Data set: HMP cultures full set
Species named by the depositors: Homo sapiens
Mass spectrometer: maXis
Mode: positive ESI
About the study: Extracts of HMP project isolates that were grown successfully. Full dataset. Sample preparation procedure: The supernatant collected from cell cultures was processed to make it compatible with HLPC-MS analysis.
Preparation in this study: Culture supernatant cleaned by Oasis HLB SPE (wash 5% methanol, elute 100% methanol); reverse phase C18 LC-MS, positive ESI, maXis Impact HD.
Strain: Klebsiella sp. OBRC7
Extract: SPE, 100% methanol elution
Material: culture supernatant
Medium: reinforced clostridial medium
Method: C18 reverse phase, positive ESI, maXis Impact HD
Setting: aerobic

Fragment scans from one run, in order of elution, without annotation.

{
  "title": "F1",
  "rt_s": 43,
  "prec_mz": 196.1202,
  "mz": [84.0791, 85.0838, 103.0503, 110.0752, 117.0722, 120.0582, 120.0789, 121.0864, 124.1107, 129.0434, 130.0829, 130.1105, 139.0865, 156.0755, 157.1082, 173.1156, 177.0557, 177.1028],
  "intensity": [31, 18, 15, 20, 11, 17, 100, 11, 10, 10, 10, 12, 10, 11, 11, 11, 9, 20]
}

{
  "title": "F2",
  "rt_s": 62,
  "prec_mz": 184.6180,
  "mz": [82.0571, 83.0586, 86.0965, 93.0420, 100.9447, 110.0707, 111.0742, 115.0743, 115.0858, 119.0713, 138.0692, 143.9932, 151.0550, 152.0542, 156.0725, 165.0993, 166.0613, 178.1311],
  "intensity": [2, 4, 22, 7, 3, 100, 7, 2, 2, 7, 13, 2, 2, 3, 9, 3, 12, 2]
}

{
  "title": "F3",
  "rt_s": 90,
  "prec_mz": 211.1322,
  "mz": [91.0509, 112.0856, 112.1159, 116.0747, 117.9215, 119.0489, 120.0813, 121.0838, 150.0392, 155.1510, 166.0634, 166.0873, 175.1209, 183.1492, 184.1165, 187.0950, 195.0943, 197.1240],
  "intensity": [11, 34, 11, 14, 11, 11, 100, 21, 13, 19, 11, 14, 18, 12, 10, 13, 11, 11]
}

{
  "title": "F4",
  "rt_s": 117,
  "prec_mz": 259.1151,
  "mz": [82.0644, 84.0808, 86.0633, 86.0977, 96.0671, 112.0969, 116.0682, 129.1037, 132.9963, 136.0774, 140.8687, 143.0771, 146.0892, 188.1061, 207.1623, 212.1042, 214.1226, 259.1132],
  "intensity": [8, 11, 10, 43, 7, 6, 7, 16, 6, 7, 7, 7, 10, 9, 8, 6, 14, 100]
}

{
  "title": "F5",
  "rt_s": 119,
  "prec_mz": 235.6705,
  "mz": [84.0850, 86.0946, 87.1001, 130.0508, 140.0824, 159.0835, 171.0665, 171.0876, 175.0449, 182.0918, 189.0139, 209.0914, 210.0250, 221.1359, 226.1497, 229.1539, 230.1161, 231.1263],
  "intensity": [37, 100, 22, 10, 11, 9, 11, 12, 10, 12, 13, 9, 11, 10, 19, 30, 10, 11]
}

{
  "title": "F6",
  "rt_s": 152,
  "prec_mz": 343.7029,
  "mz": [86.0957, 112.0858, 113.0689, 120.0797, 127.0853, 142.0979, 155.0820, 156.0938, 157.1092, 169.1069, 185.1618, 186.1355, 197.1023, 214.1290, 217.1324, 229.1542, 230.1572, 311.1810],
  "intensity": [6, 16, 6, 16, 13, 26, 11, 13, 9, 25, 6, 17, 7, 38, 10, 100, 11, 9]
}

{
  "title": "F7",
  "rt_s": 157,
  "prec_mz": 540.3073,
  "mz": [84.0425, 86.0955, 126.0897, 141.1009, 155.1172, 183.1122, 183.1484, 200.1383, 201.1390, 211.1433, 215.1388, 216.1413, 228.1314, 294.1808, 308.1962, 316.1848, 391.2373, 417.7365],
  "intensity": [6, 30, 7, 10, 12, 10, 16, 72, 8, 11, 100, 10, 19, 11, 10, 6, 7, 9]
}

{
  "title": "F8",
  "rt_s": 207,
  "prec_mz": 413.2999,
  "mz": [102.0586, 110.0608, 120.0643, 142.0845, 144.0761, 196.1035, 199.1173, 217.0828, 241.1523, 254.2110, 255.2175, 256.2209, 263.1900, 301.1838, 323.6692, 334.0131, 334.1932, 413.2976],
  "intensity": [5, 5, 4, 65, 4, 5, 6, 5, 14, 82, 15, 4, 5, 8, 5, 4, 5, 100]
}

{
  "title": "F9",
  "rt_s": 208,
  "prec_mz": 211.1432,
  "mz": [84.9574, 86.0945, 87.0980, 98.0595, 104.0474, 125.9870, 134.0355, 138.1284, 143.9920, 162.0047, 170.0369, 181.9196, 183.1526, 188.9513, 195.0984, 211.1404],
  "intensity": [6, 18, 6, 22, 9, 7, 5, 7, 6, 10, 7, 7, 23, 4, 8, 100]
}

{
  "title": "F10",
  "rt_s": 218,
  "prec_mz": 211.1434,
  "mz": [86.0911, 95.0809, 98.0669, 114.0802, 128.9239, 149.1298, 154.0790, 155.0760, 158.0188, 168.1268, 169.0994, 170.9100, 178.1203, 183.1536, 195.0756, 211.1414],
  "intensity": [8, 5, 4, 3, 4, 4, 2, 4, 5, 5, 4, 3, 3, 17, 4, 100]
}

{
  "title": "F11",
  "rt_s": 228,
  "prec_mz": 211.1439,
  "mz": [86.0918, 98.0588, 102.9696, 110.1040, 114.0991, 137.0941, 138.1223, 141.1204, 143.9941, 151.0937, 151.1178, 154.0144, 155.1588, 159.1034, 174.9637, 177.9153, 193.1700, 211.1457],
  "intensity": [27, 10, 6, 4, 8, 12, 8, 6, 5, 4, 10, 8, 6, 8, 5, 5, 7, 100]
}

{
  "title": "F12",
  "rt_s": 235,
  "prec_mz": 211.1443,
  "mz": [83.0409, 86.0941, 111.9849, 124.0492, 125.9810, 156.1670, 164.9888, 178.1095, 183.1634, 186.9362, 191.0309, 192.0578, 207.9236, 211.1415],
  "intensity": [5, 17, 3, 4, 7, 6, 6, 5, 12, 3, 7, 8, 10, 100]
}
